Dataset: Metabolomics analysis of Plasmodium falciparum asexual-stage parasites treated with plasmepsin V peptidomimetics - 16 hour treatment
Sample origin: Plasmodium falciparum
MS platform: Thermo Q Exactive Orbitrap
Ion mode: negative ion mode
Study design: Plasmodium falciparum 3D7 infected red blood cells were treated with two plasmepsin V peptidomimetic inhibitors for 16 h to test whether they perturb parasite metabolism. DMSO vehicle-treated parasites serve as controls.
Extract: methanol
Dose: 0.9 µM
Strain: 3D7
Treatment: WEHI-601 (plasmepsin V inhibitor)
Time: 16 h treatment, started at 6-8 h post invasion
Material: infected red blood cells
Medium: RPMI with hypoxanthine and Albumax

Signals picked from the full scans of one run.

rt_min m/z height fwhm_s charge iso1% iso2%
15.81 269.088 9.0e4 15 - - -
15.81 643.651 6.0e4 9 - - -
15.81 623.676 5.4e4 5 - - -
15.83 160.968 6.2e4 11 - - -
15.84 97.984 1.1e5 22 - - -
15.84 642.656 4.8e4 4 - - -
15.84 543.696 4.6e4 6 - - -
15.86 592.680 5.8e4 8 - - -
15.86 926.448 5.1e4 7 - - -
15.86 573.699 4.8e4 9 - - -
15.86 772.621 4.5e4 8 - - -
15.87 468.715 6.1e4 39 - - -
15.87 810.581 5.0e4 7 - - -
15.87 886.497 4.7e4 6 - - -
15.87 227.167 4.5e4 5 - - -
15.89 116.945 1.8e5 10 - - -
15.89 116.975 1.6e5 10 - - -
15.89 116.967 1.3e5 61 - - -
15.89 160.926 1.2e5 6 - - -
15.89 160.976 1.1e5 5 - - -
15.89 236.822 6.2e4 3 - - -
15.89 523.720 5.9e4 9 - - -
15.89 542.697 5.4e4 6 - - -
15.91 572.707 1.6e5 48 - - -
15.91 466.716 1.6e5 40 - - -
15.91 610.664 1.5e5 10 1 30 -
15.91 672.664 1.4e5 12 - - -
15.91 648.621 1.3e5 8 - - -
15.91 355.014 5.6e4 8 - - -
15.92 317.058 1.3e5 15 - - -
15.92 206.947 7.3e4 13 - - -
15.92 276.834 5.1e4 15 - - -
15.94 546.681 2.3e5 22 - - -
15.94 412.747 1.5e5 26 - - -
15.94 213.908 1.1e5 11 - - -
15.94 154.934 9.0e4 17 - - -
15.94 160.923 8.1e4 3 - - -
15.94 96.957 7.6e4 5 - - -
15.94 158.025 7.2e4 5 - - -
15.95 508.726 2.0e5 19 - - -
15.95 550.660 1.0e5 54 - - -
15.95 384.771 7.4e4 16 - - -
15.95 541.708 6.3e4 8 - - -
15.95 832.479 6.3e4 11 - - -
15.95 682.619 4.9e4 11 - - -
15.95 157.942 4.7e4 14 - - -
15.97 236.881 1.5e5 22 - - -
15.97 290.804 9.5e4 10 - - -
15.97 512.707 9.5e4 14 - - -
15.97 634.626 5.0e4 12 - - -
15.97 116.941 5.0e4 9 - - -
15.97 356.999 4.8e4 5 - - -
15.97 775.474 4.5e4 6 - - -
15.99 446.724 2.4e5 16 - - -
15.99 254.846 2.3e5 10 - - -
15.99 580.680 2.3e5 11 - - -
15.99 234.899 1.9e5 10 - - -
15.99 584.637 1.8e5 22 - - -
15.99 544.701 1.4e5 14 - - -
15.99 754.570 1.2e5 10 - - -
15.99 434.794 1.1e5 23 - - -
15.99 448.725 1.1e5 13 - - -
15.99 858.500 9.1e4 13 - - -
15.99 678.659 8.9e4 8 - - -
15.99 428.856 8.9e4 8 - - -
15.99 538.669 7.7e4 15 - - -
15.99 794.515 7.6e4 10 - - -
15.99 640.701 6.8e4 7 - - -
15.99 531.691 6.6e4 8 - - -
15.99 506.747 6.4e4 10 - - -
15.99 208.903 6.4e4 12 - - -
15.99 310.794 6.3e4 18 - - -
15.99 597.659 6.1e4 10 - - -
15.99 718.611 5.8e4 5 - - -
15.99 860.495 4.9e4 5 - - -
15.99 724.559 4.7e4 9 - - -
15.99 174.947 4.6e4 13 - - -
15.99 639.604 4.5e4 13 - - -
16.00 482.703 2.3e5 12 - - -
16.00 618.637 2.0e5 11 - - -
16.00 178.916 1.9e5 17 - - -
16.00 542.725 1.9e5 8 - - -
16.00 620.617 1.8e5 15 1 29 50
16.00 330.802 1.7e5 22 - - -
16.00 582.658 1.6e5 14 - - -
16.00 504.768 1.6e5 9 - - -
16.00 656.593 1.6e5 12 1 34 65
16.00 292.923 1.6e5 9 - - -
16.00 716.612 1.3e5 11 - - -
16.00 466.813 1.2e5 9 - - -
16.00 410.770 1.1e5 12 - - -
16.00 792.527 1.1e5 9 - - -
16.00 334.838 1.1e5 18 - - -
16.00 856.509 1.0e5 13 - - -
16.00 830.482 9.0e4 8 - - -
16.00 756.559 8.7e4 8 - - -
16.00 720.574 8.1e4 15 - - -
16.00 333.060 8.1e4 13 - - -
16.00 174.918 8.0e4 14 - - -
16.00 484.702 7.7e4 10 - - -
16.00 786.547 7.1e4 31 - - -
16.00 894.467 6.8e4 9 - - -
16.00 256.864 6.3e4 11 - - -
16.00 317.147 6.2e4 11 - - -
16.00 930.441 6.1e4 12 - - -
16.00 890.500 6.0e4 6 - - -
16.00 346.770 5.9e4 8 - - -
16.00 303.095 5.4e4 7 - - -
16.00 332.878 5.4e4 6 - - -
16.00 725.554 5.3e4 4 1 33 -
16.00 490.306 5.3e4 4 - - -
16.00 614.652 4.6e4 10 - - -
16.02 136.924 2.0e5 14 - - -
16.02 134.047 1.6e5 22 - - -
16.02 96.959 1.1e5 4 - - -
16.02 96.981 1.0e5 4 - - -
16.02 160.927 9.3e4 5 - - -
16.02 713.476 8.5e4 29 - - -
16.02 366.779 8.0e4 12 - - -
16.02 261.137 7.3e4 13 - - -
16.02 540.668 6.8e4 8 - - -
16.02 968.407 6.7e4 8 - - -
16.02 549.306 6.6e4 10 - - -
16.02 504.690 5.6e4 13 - - -
16.02 532.689 5.5e4 8 - - -
16.02 96.978 5.0e4 9 - - -
16.03 746.597 8.3e4 38 - - -
16.03 370.834 7.4e4 8 - - -
16.03 958.448 5.5e4 5 - - -
16.03 702.592 5.1e4 6 - - -
16.03 520.658 4.9e4 10 - - -
16.05 474.752 1.3e5 18 - - -
16.05 98.974 9.3e4 11 - - -
16.05 290.849 7.6e4 14 - - -
16.05 256.870 5.6e4 25 - - -
16.05 994.419 5.4e4 6 - - -
16.05 463.726 5.1e4 8 - - -
16.05 388.781 4.8e4 9 - - -
16.05 707.571 4.7e4 6 - - -
16.07 224.166 1.4e5 151 - - -
16.07 483.010 5.6e4 10 - - -
16.07 782.575 5.4e4 12 - - -
16.07 193.035 5.4e4 11 - - -
16.07 688.585 4.8e4 8 - - -
16.07 219.062 4.7e4 7 - - -
16.07 579.671 4.6e4 8 - - -
16.08 684.599 1.0e5 25 - - -
16.08 722.566 6.5e4 13 - - -
16.08 960.432 4.5e4 13 - - -
16.10 502.692 1.3e5 16 - - -
16.10 822.524 7.7e4 8 - - -
16.10 130.087 6.7e4 21 - - -
16.10 629.650 5.2e4 11 - - -
16.11 646.641 9.8e4 22 - - -
16.11 784.558 9.6e4 26 1 38 -
16.11 586.638 9.0e4 28 - - -
16.11 608.683 5.8e4 20 - - -
16.11 996.410 5.7e4 6 - - -
16.11 169.098 5.6e4 8 - - -
16.11 922.473 4.9e4 9 - - -
16.11 578.675 4.6e4 12 - - -
16.13 510.705 2.0e5 63 - - -
16.13 445.053 1.9e5 13 1 22 -
16.13 548.660 1.5e5 51 - - -
16.13 101.024 1.4e5 14 - - -
16.13 698.606 4.9e4 15 - - -
16.15 492.723 5.5e4 13 - - -
16.15 886.498 5.5e4 32 - - -
16.15 560.688 4.9e4 14 - - -
16.16 116.953 6.3e4 11 - - -
16.18 748.582 1.3e5 49 - - -
16.18 191.056 6.1e4 10 - - -
16.18 884.511 4.9e4 21 - - -
16.18 647.634 4.5e4 10 - - -
16.19 710.622 1.2e5 42 - - -
16.19 116.951 1.2e5 30 - - -
16.19 160.935 8.6e4 38 - - -
16.19 580.671 6.5e4 9 - - -
16.19 678.637 6.2e4 4 - - -
16.19 311.169 6.0e4 279 - - -
16.19 592.680 5.1e4 7 - - -
16.21 648.621 1.2e5 44 1 37 -
16.21 116.946 1.2e5 13 - - -
16.23 256.236 6.2e4 22 - - -
16.23 160.923 5.7e4 10 - - -
16.23 284.268 5.2e4 6 - - -
16.23 642.659 5.2e4 12 - - -
16.24 116.975 1.0e5 15 - - -
16.24 105.936 5.7e4 260 - - -
16.24 660.645 5.0e4 11 - - -
16.24 742.617 4.7e4 22 - - -
16.26 712.615 1.0e5 15 - - -
16.26 611.661 5.4e4 24 - - -
16.26 573.701 5.3e4 25 - - -
16.27 160.960 7.0e4 22 - - -
16.27 711.618 5.2e4 17 - - -
16.29 474.729 1.5e5 20 - - -
16.29 848.538 7.6e4 20 - - -
16.29 774.609 7.5e4 38 - - -
16.29 692.638 4.6e4 14 - - -
16.29 673.660 4.6e4 8 - - -
16.29 811.577 4.5e4 7 - - -
16.29 655.670 4.5e4 10 - - -
16.31 432.737 8.0e4 48 - - -
16.31 650.612 7.3e4 47 - - -
16.31 924.454 6.0e4 24 - - -
16.31 772.623 4.9e4 13 - - -
16.32 694.634 5.0e4 4 - - -
16.32 575.690 4.9e4 10 - - -
16.34 674.648 1.4e5 44 - - -
16.36 636.688 1.7e5 45 - - -
16.36 638.686 1.1e5 45 - - -
16.36 750.573 6.6e4 41 - - -
16.36 643.654 4.8e4 16 - - -
16.37 269.088 1.5e5 16 1 8 -
16.39 537.731 5.3e4 23 - - -
16.39 119.050 4.6e4 16 - - -
16.40 712.609 1.1e5 37 1 26 58
16.40 812.564 6.5e4 27 - - -
16.40 561.682 5.4e4 11 - - -
16.40 605.691 4.9e4 9 - - -
16.40 888.482 4.7e4 19 - - -
16.40 661.639 4.6e4 16 - - -
16.42 512.683 1.7e5 42 - - -
16.42 538.728 1.3e5 46 - - -
16.42 574.688 1.3e5 41 - - -
16.42 524.714 8.0e4 20 1 51 -
16.42 97.984 6.4e4 5 - - -
16.42 624.672 6.2e4 19 - - -
16.42 542.700 5.9e4 20 - - -
16.42 850.525 5.7e4 34 - - -
16.42 149.046 5.6e4 17 - - -
16.42 543.696 5.5e4 30 - - -
16.42 743.609 5.0e4 5 - - -
16.44 536.730 2.5e5 52 - - -
16.44 133.025 6.4e4 13 - - -
16.45 514.681 9.8e4 40 - - -
16.47 203.067 1.1e5 15 - - -
16.47 598.731 7.5e4 41 - - -
16.47 116.944 6.5e4 11 - - -
16.47 160.924 5.4e4 6 - - -
16.47 810.581 5.0e4 13 - - -
16.49 736.646 9.4e4 38 1 31 59
16.49 698.689 5.8e4 34 - - -
16.49 98.949 4.5e4 27 - - -
16.50 676.644 9.2e4 40 - - -
16.50 170.970 7.5e4 13 - - -
16.50 523.720 6.0e4 24 - - -
16.50 133.004 6.0e4 12 - - -
16.50 392.783 5.0e4 34 - - -
16.52 576.685 7.0e4 40 - - -
16.52 437.777 4.7e4 10 - - -
16.53 474.725 1.8e5 40 1 18 -
16.53 612.646 1.2e5 43 - - -
16.55 319.044 1.9e5 24 1 15 -
16.55 116.969 6.3e4 13 - - -
16.55 593.674 4.6e4 25 - - -
16.57 505.735 5.3e4 30 - - -
16.58 650.603 5.3e4 7 - - -
16.60 282.021 9.9e4 14 2 20 -
16.60 116.976 6.4e4 9 - - -
16.60 568.656 4.6e4 20 - - -
16.60 289.116 4.5e4 15 - - -
16.62 836.602 5.1e4 29 - - -
16.63 261.028 1.5e5 16 - - -
16.63 603.004 1.3e5 15 - - -
16.63 476.726 8.6e4 51 - - -
16.63 614.642 7.0e4 46 1 15 -
16.70 116.968 4.9e4 18 - - -
16.80 349.054 5.5e4 26 - - -
16.80 532.686 4.5e4 41 - - -
16.81 189.052 7.3e4 12 - - -
16.85 742.070 1.9e5 16 1 27 -
16.88 296.979 4.9e4 15 - - -
16.98 279.013 7.6e4 16 - - -
16.98 316.969 6.7e4 14 - - -
16.98 425.081 6.3e4 12 - - -
16.98 354.925 5.3e4 14 - - -
17.01 352.945 4.8e4 15 - - -
17.03 161.046 6.6e4 25 - - -
17.03 359.119 5.6e4 10 - - -
17.04 358.800 9.7e4 49 - - -
17.14 320.845 9.9e4 61 - - -
17.14 420.800 7.9e4 48 - - -
17.16 276.854 1.2e5 60 - - -
17.16 394.776 6.7e4 25 - - -
17.18 312.832 6.0e4 49 - - -
17.21 288.084 4.5e4 20 - - -
17.24 132.030 1.2e5 16 - - -
17.24 356.821 6.5e4 60 - - -
17.24 222.885 5.7e4 68 - - -
17.27 175.036 2.7e5 15 1 7 -
17.31 489.304 1.8e5 77 1 31 -
17.32 376.023 1.5e5 13 - - -
17.32 413.978 7.0e4 14 - - -
17.32 247.057 6.5e4 10 - - -
17.34 241.012 1.5e5 14 - - -
17.34 713.476 8.2e4 26 1 54 48
17.34 689.056 7.1e4 15 - - -
17.36 725.014 1.6e5 13 1 30 34
17.36 822.991 7.8e4 15 1 29 57
17.36 860.948 5.6e4 13 1 34 57
17.37 671.083 9.4e4 15 1 23 -
17.37 709.038 7.7e4 17 1 32 36
17.39 633.128 1.1e5 14 1 27 14
17.39 709.125 1.0e5 13 1 25 15
17.41 747.080 1.2e5 15 1 29 29
17.41 741.504 8.2e4 92 - - -
17.41 617.356 4.8e4 13 1 57 -
17.42 488.309 1.5e5 77 - - -
17.42 785.037 1.1e5 14 1 34 -
17.49 222.942 2.0e5 18 1 3 8
17.51 206.968 5.6e4 23 - - -
17.51 358.875 5.4e4 17 - - -
17.52 320.920 6.8e4 15 - - -
17.54 317.147 9.7e4 17 1 15 -
17.56 203.104 1.1e5 14 1 11 -
17.57 236.024 1.2e5 15 - - -
17.57 516.332 5.4e4 59 - - -
17.62 290.839 6.3e4 48 - - -
17.62 169.098 4.5e4 108 - - -
17.64 505.989 1.8e5 80 - - -
17.64 232.903 1.7e5 62 - - -
17.64 261.073 5.1e4 24 - - -
17.66 256.864 2.0e5 59 - - -
17.67 292.842 8.9e4 34 - - -
17.71 260.880 7.2e4 38 - - -
17.72 172.917 2.2e5 71 - - -
17.74 200.942 9.4e4 72 - - -
17.74 156.952 6.2e4 54 - - -
17.77 236.874 7.8e4 42 - - -
17.77 260.125 7.5e4 17 - - -
17.79 247.057 1.5e5 13 1 10 -
17.81 294.180 5.2e4 261 - - -
17.82 296.858 4.6e4 36 - - -
17.86 138.942 1.8e5 69 - - -
17.86 96.960 9.3e4 12 - - -
17.87 588.076 5.7e4 15 - - -
17.87 88.988 5.1e4 15 - - -
17.89 208.894 1.2e5 49 - - -
17.91 174.947 1.2e5 63 - - -
17.91 240.890 1.1e5 40 - - -
17.91 274.866 6.6e4 39 - - -
17.92 174.918 2.2e5 49 - - -
17.92 176.936 7.9e4 58 - - -
17.98 172.958 6.4e4 52 - - -
17.99 180.952 6.9e4 46 - - -
18.01 194.947 1.8e5 73 - - -
18.01 204.914 1.5e5 48 - - -
18.01 216.929 1.2e5 43 - - -
18.01 158.944 7.4e4 45 - - -
18.01 136.962 6.8e4 47 - - -
18.01 328.059 4.5e4 36 - - -
18.03 192.920 8.2e4 42 - - -
18.03 270.849 5.6e4 46 - - -
18.03 308.058 5.5e4 40 - - -
18.09 261.138 4.6e4 52 - - -
18.16 244.952 5.5e4 15 - - -
18.16 188.957 5.2e4 15 - - -
18.18 619.314 4.6e4 10 1 32 -
18.21 542.327 6.7e4 26 1 24 -
18.21 190.883 4.9e4 54 - - -
18.23 232.893 1.3e5 61 - - -
18.24 264.942 1.2e5 32 - - -
18.24 254.875 8.0e4 36 - - -
18.24 168.981 5.9e4 34 - - -
18.26 541.324 2.2e5 26 - - -
18.26 90.971 1.2e5 49 - - -
18.26 166.023 1.0e5 283 - - -
18.28 98.956 4.6e4 4 - - -
18.38 275.018 1.2e5 19 - - -
18.46 388.935 1.4e5 15 - - -
18.46 312.950 6.7e4 15 - - -
18.46 413.999 5.0e4 14 - - -
18.48 511.966 7.5e4 16 1 10 22
18.48 152.987 6.4e4 39 - - -
18.48 328.924 4.8e4 12 - - -
18.49 392.017 1.5e5 15 1 17 15
18.49 186.965 1.1e5 33 - - -
18.49 604.070 9.1e4 14 1 20 -
18.51 489.984 1.8e5 16 - - -
18.51 587.953 8.3e4 12 - - -
18.51 453.032 4.6e4 12 - - -
18.53 474.011 2.2e5 15 - - -
18.53 376.044 2.2e5 15 1 14 3
18.53 282.953 1.7e5 18 - - -
18.53 176.527 1.5e5 12 2 16 -
18.53 609.937 8.5e4 15 1 10 30
18.53 270.925 6.5e4 26 - - -
18.54 571.980 8.3e4 14 - - -
18.54 707.908 4.8e4 13 - - -
18.54 550.003 4.8e4 14 - - -
18.56 272.914 5.0e4 24 - - -
18.56 495.994 5.0e4 14 - - -
18.58 452.029 2.8e5 14 - - -
18.58 200.987 9.3e4 59 - - -
18.58 195.927 7.0e4 15 - - -
18.59 98.956 1.4e5 21 - - -
18.61 174.937 2.4e5 25 - - -
18.61 196.932 7.7e4 15 - - -
